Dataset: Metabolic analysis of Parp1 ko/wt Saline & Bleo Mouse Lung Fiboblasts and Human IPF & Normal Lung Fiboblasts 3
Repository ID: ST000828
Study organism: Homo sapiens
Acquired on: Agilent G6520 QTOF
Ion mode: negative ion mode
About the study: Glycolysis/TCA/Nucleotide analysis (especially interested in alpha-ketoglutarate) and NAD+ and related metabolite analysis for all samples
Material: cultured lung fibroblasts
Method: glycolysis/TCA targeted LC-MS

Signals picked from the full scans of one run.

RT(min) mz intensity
12.60 171.018 7.4e2
12.62 1010.022 9.1e2
12.62 368.975 8.0e2
12.65 225.085 2.7e3
12.65 470.944 9.6e2
12.65 299.004 7.8e2
12.67 203.103 2.3e3
12.67 338.939 1.6e3
12.67 444.898 8.4e2
12.67 280.892 8.3e2
12.67 255.104 7.1e2
12.68 608.982 1.2e3
12.70 281.248 1.3e3
12.70 690.962 1.0e3
12.70 422.932 8.9e2
12.72 256.932 9.4e2
12.72 171.100 9.3e2
12.72 193.055 9.2e2
12.72 996.285 7.7e2
12.73 362.898 1.1e3
12.75 378.931 9.2e2
12.78 304.939 1.9e3
12.78 896.021 9.0e2
12.78 450.977 8.3e2
12.80 296.931 1.2e3
12.80 419.062 9.9e2
12.82 402.976 1.9e3
12.82 128.033 9.8e2
12.82 491.049 8.2e2
12.83 171.009 1.1e3
12.83 199.168 8.3e2
12.85 409.048 1.4e3
12.85 296.926 1.1e3
12.85 755.978 9.9e2
12.85 378.103 8.0e2
12.85 632.943 7.3e2
12.87 446.975 8.2e2
12.87 856.978 7.9e2
12.88 303.001 2.1e3
12.88 249.031 1.2e3
